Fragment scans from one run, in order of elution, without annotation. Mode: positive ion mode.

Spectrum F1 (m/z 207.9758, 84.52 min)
# Dominant (>20%)
207.9760
# Minor (<5%)
166.0873

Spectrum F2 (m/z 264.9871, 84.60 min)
# Dominant (>20%)
222.9769 223.9782 264.9867 224.9789
# Intermediate (5-20%)
221.9925

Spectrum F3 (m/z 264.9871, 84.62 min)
# Dominant (>20%)
247.2271 133.1360 132.1238
# Intermediate (5-20%)
205.2029 207.1584 246.2776 219.2303 248.2106 137.0991 223.2145

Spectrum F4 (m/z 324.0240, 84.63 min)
# Dominant (>20%)
264.9871 264.0032
# Intermediate (5-20%)
222.9767

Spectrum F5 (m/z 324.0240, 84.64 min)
# Dominant (>20%)
264.1206 306.3419 265.1544 305.3572 307.2891 180.0215
# Intermediate (5-20%)
277.2592 282.3367 263.2651 109.0888

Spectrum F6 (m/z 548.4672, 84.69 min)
# Dominant (>20%)
475.4551 530.4988 531.3938 489.3585 539.8740 540.5379 490.3075 295.3304 488.5328
# Intermediate (5-20%)
464.0918

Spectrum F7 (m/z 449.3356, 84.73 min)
# Dominant (>20%)
431.4908 290.2007 291.2609 389.4272 391.2991 289.2579
# Intermediate (5-20%)
308.3214 85.0745 309.3070 143.1114

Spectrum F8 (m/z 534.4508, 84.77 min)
# Dominant (>20%)
516.5322 517.5657 476.2806 475.4721 452.9128 474.5520 460.6666
# Intermediate (5-20%)
393.3644 477.5043 526.0251

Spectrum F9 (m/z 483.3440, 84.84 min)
# Dominant (>20%)
466.4754 423.2769 475.1925 425.3767 424.2545 329.2928 395.2593 474.3469
# Intermediate (5-20%)
447.4517 295.1444

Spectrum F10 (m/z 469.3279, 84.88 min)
# Dominant (>20%)
329.1979 451.4187 452.4350 409.2151
# Intermediate (5-20%)
410.2265 461.0005 411.3653 395.3252 460.2898 309.3320

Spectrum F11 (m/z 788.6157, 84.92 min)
# Dominant (>20%)
184.0318 729.6757
# Intermediate (5-20%)
770.9276 185.0090
# Minor (<5%)
771.8121 730.6412 745.5252

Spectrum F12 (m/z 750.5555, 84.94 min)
# Dominant (>20%)
390.2966 626.7830 732.7484 361.3408 364.3411
# Intermediate (5-20%)
707.6718 627.7169 365.3895 609.9244 733.7509

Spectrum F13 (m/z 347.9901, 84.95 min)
# Dominant (>20%)
112.0761 121.1005 327.2107 184.8601 209.0568 176.0345 321.7276 126.0752 109.9761

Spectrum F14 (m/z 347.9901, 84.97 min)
# Dominant (>20%)
331.3067 291.1533 332.3615 289.1720
# Intermediate (5-20%)
293.1143 179.2124 191.1869 210.1048 313.2464 321.2703

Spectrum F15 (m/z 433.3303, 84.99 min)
# Dominant (>20%)
289.1414 275.1437 415.3936 127.0776 320.9915 85.0389 416.4851 372.8282 323.0903 149.0663

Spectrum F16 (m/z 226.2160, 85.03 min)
# Dominant (>20%)
166.1319 208.1718 86.1109 167.2189 185.0195 209.2578 185.9641 141.1264
# Intermediate (5-20%)
199.0139 184.1080

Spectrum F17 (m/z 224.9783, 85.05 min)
# Dominant (>20%)
224.9789
# Intermediate (5-20%)
166.9574
# Minor (<5%)
179.0269 138.0004 162.0004 183.1131 164.9228 196.9660 207.9733 184.9674

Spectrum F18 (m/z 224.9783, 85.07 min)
# Dominant (>20%)
207.1635 179.1065 184.0663 123.1059 137.1800 183.0429
# Intermediate (5-20%)
197.2292 165.0771 97.0979 193.2290

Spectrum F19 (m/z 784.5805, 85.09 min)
# Dominant (>20%)
184.0031 725.7515
# Intermediate (5-20%)
601.5952 766.9216 724.8704 726.7753 767.8065 766.1246 699.4484 511.5488

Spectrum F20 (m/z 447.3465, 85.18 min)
# Dominant (>20%)
289.1129 141.0741 307.1394 85.0367 99.0514
# Intermediate (5-20%)
148.9239 429.3938
# Minor (<5%)
287.8807

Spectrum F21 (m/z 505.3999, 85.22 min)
# Dominant (>20%)
487.4483 445.3964 488.3907 447.3886 497.3344
# Intermediate (5-20%)
446.3710 374.7234 420.2047 463.3678 197.2015

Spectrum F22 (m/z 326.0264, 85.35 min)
# Dominant (>20%)
266.9895 266.0055 224.9789
# Intermediate (5-20%)
223.9781
# Minor (<5%)
222.9942

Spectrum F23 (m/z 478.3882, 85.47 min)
# Dominant (>20%)
460.3654 461.3890 419.3023 420.2582 421.3078 393.2924
# Intermediate (5-20%)
443.4471 418.2758 283.2845 367.9611

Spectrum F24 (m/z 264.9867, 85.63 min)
# Dominant (>20%)
222.9767 223.9781 264.9866 224.9788
# Intermediate (5-20%)
221.9925
# Minor (<5%)
207.0035 247.9720

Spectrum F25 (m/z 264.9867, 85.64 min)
# Dominant (>20%)
247.2808 229.2345 147.1191
# Intermediate (5-20%)
223.1537 149.0800 205.2096 177.2146 134.1520 206.1397 169.0721

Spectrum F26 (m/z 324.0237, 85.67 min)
# Dominant (>20%)
264.9872 264.0033
# Intermediate (5-20%)
222.9768

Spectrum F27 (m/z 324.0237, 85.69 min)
# Dominant (>20%)
306.2837 264.0226 265.0587 307.2353 305.2663
# Intermediate (5-20%)
289.0730 266.1567 288.2258 167.1453 280.1371

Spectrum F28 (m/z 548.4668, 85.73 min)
# Dominant (>20%)
530.5366 540.1597 531.6450 475.3857 489.3722 306.1881 474.1825
# Intermediate (5-20%)
305.2201 417.3874 264.2327

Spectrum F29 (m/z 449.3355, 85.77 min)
# Dominant (>20%)
431.4476 141.1065 142.1373 391.3195 389.3019 291.2422 309.2504 289.2661
# Intermediate (5-20%)
407.1792 143.1735

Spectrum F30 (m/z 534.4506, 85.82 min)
# Dominant (>20%)
517.5422 516.4966 474.4456 475.4261 476.3448
# Intermediate (5-20%)
499.4484 477.1755 449.2760 493.2754 498.4827

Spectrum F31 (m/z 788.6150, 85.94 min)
# Dominant (>20%)
183.9997 729.6412
# Intermediate (5-20%)
770.6896 730.6175
# Minor (<5%)
184.9734 771.5974 703.5418 728.8770

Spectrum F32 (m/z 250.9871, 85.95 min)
# Dominant (>20%)
241.9876 250.9878
# Intermediate (5-20%)
223.9768

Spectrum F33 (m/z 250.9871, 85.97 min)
# Dominant (>20%)
233.1969 215.1859
# Intermediate (5-20%)
123.1098 175.0199 147.0439 191.1371 209.1859 119.0810 205.2269 206.1393

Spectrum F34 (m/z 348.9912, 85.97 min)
# Dominant (>20%)
288.9848 331.0290 207.9697 109.1010 227.7864 287.9642 183.0969 300.0905 217.7540 206.1149

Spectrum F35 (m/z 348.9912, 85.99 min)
# Dominant (>20%)
331.3358 291.1674
# Intermediate (5-20%)
235.1860 225.1118 223.2232 205.1907 307.1739 289.1835 332.2480 233.1495

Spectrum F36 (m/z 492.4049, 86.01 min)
# Dominant (>20%)
474.4134 475.3203 433.4419 434.5016 450.2719
# Intermediate (5-20%)
407.2652 446.4467 349.2199 435.3033 432.3369

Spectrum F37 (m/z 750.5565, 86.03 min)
# Dominant (>20%)
390.4118 626.6416 732.6925 361.4243 364.3957
# Intermediate (5-20%)
666.3745 387.4151 707.6417 690.5857 733.5378

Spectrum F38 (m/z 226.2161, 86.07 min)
# Dominant (>20%)
208.1914 166.0431 180.9572 180.2231 141.1337 100.1360 86.0824 209.1771
# Intermediate (5-20%)
185.0112 152.0990

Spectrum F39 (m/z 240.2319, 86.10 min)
# Dominant (>20%)
181.1183 182.0014 180.0776 222.1589 223.2173
# Intermediate (5-20%)
208.2336 198.1953 179.1524 205.2289 206.1198

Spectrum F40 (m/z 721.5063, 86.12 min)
# Dominant (>20%)
703.6893 597.5931 662.5236 661.6445 705.6818 679.8613 702.5243 598.6552 704.7495 636.3970

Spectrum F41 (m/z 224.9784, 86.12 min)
# Dominant (>20%)
224.9789
# Intermediate (5-20%)
166.9574
# Minor (<5%)
179.0268 138.0004 183.1124 162.0008 196.9653 164.9224 184.9671 166.9786

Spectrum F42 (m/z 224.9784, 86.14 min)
# Dominant (>20%)
179.1007 207.2339 184.0941 165.1140
# Intermediate (5-20%)
183.1664 197.1540 123.1079 137.1554 161.1084 151.1546

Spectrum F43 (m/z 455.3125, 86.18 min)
# Dominant (>20%)
437.4203 395.2910 438.4095 371.1301 329.2305
# Intermediate (5-20%)
396.1345 381.2958 397.1417 433.1589 267.1969

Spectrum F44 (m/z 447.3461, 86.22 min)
# Dominant (>20%)
289.1606 141.0941 307.2624 85.0477
# Intermediate (5-20%)
99.0950 148.9747
# Minor (<5%)
429.3705 287.7381

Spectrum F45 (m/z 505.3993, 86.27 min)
# Dominant (>20%)
487.4222 447.4525 496.7764 445.2863 488.5334
# Intermediate (5-20%)
446.2926 420.3178 469.5249 459.5374 497.3865

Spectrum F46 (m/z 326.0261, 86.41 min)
# Dominant (>20%)
266.1140 267.0511 307.3221 309.3370
# Intermediate (5-20%)
290.2745 291.2191 268.0647 183.1289 284.0633 209.1524

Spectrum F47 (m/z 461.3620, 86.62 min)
# Dominant (>20%)
289.0837 303.1356 155.0871 141.0280 443.3752 307.1853 403.3282 321.1873 99.1236 85.1070

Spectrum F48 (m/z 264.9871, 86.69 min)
# Dominant (>20%)
222.9769 264.9869 223.9782 224.9791
# Intermediate (5-20%)
221.9926

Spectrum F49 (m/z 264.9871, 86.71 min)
# Dominant (>20%)
247.2627 133.1386 132.1767
# Intermediate (5-20%)
219.1860 205.0836 181.1244 134.1349 151.1651 207.1682
# Minor (<5%)
220.1458

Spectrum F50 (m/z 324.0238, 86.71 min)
# Dominant (>20%)
264.9872 264.0033
# Intermediate (5-20%)
222.9768

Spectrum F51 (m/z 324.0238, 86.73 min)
# Dominant (>20%)
263.8371 265.0555 307.3230 266.1429 305.3551 180.0638
# Intermediate (5-20%)
179.0263 224.2055 280.2388 282.0682

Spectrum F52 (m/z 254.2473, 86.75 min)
# Dominant (>20%)
236.1452 219.2025 100.1333 194.1171 237.1904 195.1879 208.1890
# Intermediate (5-20%)
186.9969 198.1206 86.1219

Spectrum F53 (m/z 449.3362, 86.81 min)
# Dominant (>20%)
431.5182 291.2522 290.2190 141.1736 391.2921 142.1421 432.5279
# Intermediate (5-20%)
289.2671 308.2416 389.4681

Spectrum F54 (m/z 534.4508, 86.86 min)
# Dominant (>20%)
516.7409 517.6074 525.2900
# Intermediate (5-20%)
474.4670 417.4045 452.3398 475.4379 429.6824 463.4311 458.4815

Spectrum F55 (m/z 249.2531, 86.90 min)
# Dominant (>20%)
132.0682 118.0736
# Intermediate (5-20%)
231.1761
# Minor (<5%)
176.1164 161.0291

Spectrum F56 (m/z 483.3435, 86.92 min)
# Dominant (>20%)
465.4062 466.4645 423.3337 329.2971 474.9742 425.3991 437.3811
# Intermediate (5-20%)
420.6512 441.4258 426.3141

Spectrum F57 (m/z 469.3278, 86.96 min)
# Dominant (>20%)
329.1961 452.4405 451.4510 409.2089
# Intermediate (5-20%)
411.2585 450.4143 460.9079 408.3367 330.1749 410.2238

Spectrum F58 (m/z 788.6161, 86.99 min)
# Dominant (>20%)
183.9807 729.6647
# Intermediate (5-20%)
771.5058 770.8163 728.9633 730.7054
# Minor (<5%)
769.7552 185.0174

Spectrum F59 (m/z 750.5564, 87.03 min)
# Dominant (>20%)
390.4503 626.8043 732.6515 707.6591 361.3669
# Intermediate (5-20%)
392.4379 609.6932 690.6412 665.4176 733.8813

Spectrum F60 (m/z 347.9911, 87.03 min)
# Dominant (>20%)
112.0757 95.0861 109.1004 283.7495 96.8916 320.0034 166.1144 288.9917 196.1940 296.8063

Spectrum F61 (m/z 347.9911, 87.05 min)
# Dominant (>20%)
331.3580 289.2038 218.9265 195.1662
# Intermediate (5-20%)
291.1149 233.0913 264.2948 313.3329 332.3270 303.1801

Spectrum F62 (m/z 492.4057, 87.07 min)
# Dominant (>20%)
474.4548 475.3647 270.2420 432.2765 483.8593 434.3030 456.5532 407.3138
# Intermediate (5-20%)
457.6698 411.3106

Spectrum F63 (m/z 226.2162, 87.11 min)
# Dominant (>20%)
166.1639 208.1633 167.1474 86.1130 185.0027 155.1225
# Intermediate (5-20%)
190.9189 181.0783 180.1675 197.1084

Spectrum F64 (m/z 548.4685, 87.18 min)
# Dominant (>20%)
530.5347 475.5458 540.0020 531.5497 488.5029 489.4128
# Intermediate (5-20%)
490.3751 463.2026 306.1880 492.4972

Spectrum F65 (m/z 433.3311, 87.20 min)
# Dominant (>20%)
275.2455 289.1294 141.0750 415.4592 127.0497 320.9451 416.2849 293.1725 85.0887 322.9320

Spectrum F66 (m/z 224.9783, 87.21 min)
# Dominant (>20%)
224.9789
# Intermediate (5-20%)
166.9573
# Minor (<5%)
138.0003 179.0269 183.1127 162.0004 196.9661 184.9682 108.9033 207.9759

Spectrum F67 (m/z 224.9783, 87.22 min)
# Dominant (>20%)
207.1963 179.0863 183.1827
# Intermediate (5-20%)
184.0798 151.1517 197.1988 189.2200 143.1343 125.0531 169.1184

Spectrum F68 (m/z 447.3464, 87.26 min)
# Dominant (>20%)
289.0921 141.0237 307.2430 85.0600 99.0614
# Intermediate (5-20%)
148.9336
# Minor (<5%)
429.4283 431.2231

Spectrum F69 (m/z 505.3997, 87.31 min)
# Dominant (>20%)
487.4263 497.0638 447.3909 445.4687
# Intermediate (5-20%)
488.5074 443.4198 461.3594 459.4648 363.3426 401.4165

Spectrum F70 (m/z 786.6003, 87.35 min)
# Dominant (>20%)
184.0196
# Intermediate (5-20%)
768.8894 727.4849
# Minor (<5%)
768.1926 744.8292 743.6814 701.4528

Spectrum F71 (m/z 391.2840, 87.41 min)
# Dominant (>20%)
148.9597 279.1291 113.0844 166.9720
# Intermediate (5-20%)
261.2107 71.0620
# Minor (<5%)
373.4359

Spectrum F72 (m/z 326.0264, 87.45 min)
# Dominant (>20%)
265.8966 308.2812 266.9548 307.2985 309.1421
# Intermediate (5-20%)
280.2742 282.3443 290.1945 263.1950 143.0477

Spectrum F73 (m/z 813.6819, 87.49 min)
# Dominant (>20%)
184.0072 795.8128 754.6631
# Intermediate (5-20%)
771.7247 755.6317 753.7548 673.6884 795.1982 638.1848
# Minor (<5%)
728.5986

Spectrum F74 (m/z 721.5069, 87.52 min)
# Dominant (>20%)
597.6115 703.9114 661.5218 703.0802 663.5933 350.0438 598.6840 704.9174 679.5510 637.2422

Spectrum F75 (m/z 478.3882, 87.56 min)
# Dominant (>20%)
460.4969 461.4192 443.5162 418.4233 419.4098
# Intermediate (5-20%)
393.4691 411.4585 397.1558 420.4078 433.2899

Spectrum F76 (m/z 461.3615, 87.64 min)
# Dominant (>20%)
303.1161 289.1038 443.4466 155.0799 141.0890 403.3570 85.0950 99.1193 307.2600 401.3065

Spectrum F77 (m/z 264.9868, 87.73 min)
# Dominant (>20%)
222.9768 264.9868 223.9782 224.9789
# Intermediate (5-20%)
221.9926
# Minor (<5%)
247.9728

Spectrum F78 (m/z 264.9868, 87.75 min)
# Dominant (>20%)
247.2501 133.1125 207.2115
# Intermediate (5-20%)
134.0893 229.2064 132.0997 207.9499 219.1738 204.9875 123.1058

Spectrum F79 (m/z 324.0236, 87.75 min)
# Dominant (>20%)
264.9872 264.0033
# Intermediate (5-20%)
222.9769

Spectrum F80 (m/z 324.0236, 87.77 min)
# Dominant (>20%)
306.2671 263.8377 265.0988 307.2689 305.3487 266.2008 279.2831 281.0968
# Intermediate (5-20%)
268.2583 180.0054

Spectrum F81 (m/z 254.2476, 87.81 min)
# Dominant (>20%)
236.2745 194.2018 237.2139 219.2398
# Intermediate (5-20%)
212.0678 177.1672 208.1858 181.0173 196.1747 211.0246

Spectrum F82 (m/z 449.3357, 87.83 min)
# Dominant (>20%)
179.0279 149.0233 138.0016 266.9893 259.0968 270.0194 174.9725 353.3340 436.5072 180.0015

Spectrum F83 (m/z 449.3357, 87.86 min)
# Dominant (>20%)
431.4303 291.2760 290.2432 432.4791 141.1878 309.3015 391.2794 389.2903 308.2501
# Intermediate (5-20%)
142.0521

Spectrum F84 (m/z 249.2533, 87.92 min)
# Dominant (>20%)
132.0342 118.0496
# Intermediate (5-20%)
231.1724
# Minor (<5%)
232.2737

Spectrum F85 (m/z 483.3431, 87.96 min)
# Dominant (>20%)
465.4843 466.4739 425.4016 423.4941 329.3337 398.3011 441.2868 424.3349
# Intermediate (5-20%)
429.5046 409.3188

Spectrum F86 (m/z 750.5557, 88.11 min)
# Dominant (>20%)
390.3918 626.7437 707.5013 732.8073 364.2654
# Intermediate (5-20%)
627.6603 361.3445 733.7753 184.0456 652.7739

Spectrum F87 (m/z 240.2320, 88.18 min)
# Dominant (>20%)
181.0595 182.0954 180.0905 223.2394 222.2270
# Intermediate (5-20%)
154.8508 197.0979 199.1257 164.1656 164.9450

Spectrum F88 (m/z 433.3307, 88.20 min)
# Dominant (>20%)
275.1131 289.2646 141.0129 127.1345 415.3160 375.2303 416.3719 85.0229 322.9746 320.9085

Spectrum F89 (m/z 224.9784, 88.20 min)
# Dominant (>20%)
224.9790
# Intermediate (5-20%)
166.9574
# Minor (<5%)
179.0269 138.0005 183.1130 196.9654 162.0005 184.9675 164.9227 197.0376

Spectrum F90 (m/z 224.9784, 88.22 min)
# Dominant (>20%)
207.1365 179.1730 184.0437
# Intermediate (5-20%)
189.1347 197.1045 166.1221 137.1112 124.0931 119.0308 161.1429

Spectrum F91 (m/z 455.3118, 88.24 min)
# Dominant (>20%)
437.3442 438.3769 395.3199 397.3026
# Intermediate (5-20%)
315.2609 425.8225 371.1500 273.2457 413.2749 329.2909

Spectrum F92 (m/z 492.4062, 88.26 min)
# Dominant (>20%)
475.5381 270.2132 431.8751 432.7858 473.9750 447.4235 434.2813
# Intermediate (5-20%)
433.4641 410.2172 393.4065

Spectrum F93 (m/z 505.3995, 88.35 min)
# Dominant (>20%)
487.5550 488.4302 445.3411
# Intermediate (5-20%)
447.4165 496.9539 446.1497 443.2119 429.4351 459.4747 269.1320

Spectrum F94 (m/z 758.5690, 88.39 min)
# Dominant (>20%)
183.9830
# Intermediate (5-20%)
740.7649 699.4749
# Minor (<5%)
741.6872 673.5476 185.0757 280.9952 503.2418

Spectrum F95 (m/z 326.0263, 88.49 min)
# Dominant (>20%)
266.1277 267.0559 283.0755
# Intermediate (5-20%)
290.1607 309.3326 268.1011 284.2541 269.2496 280.2526 180.9975

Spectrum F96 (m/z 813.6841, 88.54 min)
# Dominant (>20%)
184.0173 795.7820 755.7018 754.7479 771.7159
# Intermediate (5-20%)
673.6539 796.8288 728.6722 797.7146 528.3652

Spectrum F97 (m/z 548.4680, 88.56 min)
# Dominant (>20%)
531.4396 475.5489 530.5329 489.2360 474.8511 490.3161 306.1662 540.0134
# Intermediate (5-20%)
488.4841 512.6520

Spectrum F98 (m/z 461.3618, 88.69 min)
# Dominant (>20%)
289.0800 141.0909 303.2125 443.4044 155.0993 307.1535 321.3020 85.1117 403.2552 99.0845

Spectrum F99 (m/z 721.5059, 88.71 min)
# Dominant (>20%)
703.5074 661.7144 598.7384 704.4978 636.5442 597.6654
# Intermediate (5-20%)
705.3549 606.6467 663.6860 707.0649

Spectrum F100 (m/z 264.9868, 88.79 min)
# Dominant (>20%)
247.1800 207.1780
# Intermediate (5-20%)
229.2107 246.3055 167.2066 237.1494 163.1337 95.0205 209.1901 159.1394

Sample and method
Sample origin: Papio anubis
MS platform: LTQ Orbitrap Velos (Thermo Scientific)
Study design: Study of how moderate maternal nutrient restriction causing intrauterine growth restriction affects fetal baboon cardiac tissue. Lipidomics of fetal heart tissue was done, with fetuses from control-fed or 70% diet-restricted mothers.
Preparation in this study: Lipid extraction from fetal left ventricle tissue; nanoACQUITY UPLC HSS T3 reverse-phase column, positive ESI, LTQ Orbitrap Velos, m/z 200-2000.
Material: fetal cardiac tissue
Study: MetaboLights MTBLS426 - GNPS Sexual dimorphism in the fetal cardiac response to maternal nutrient restriction.
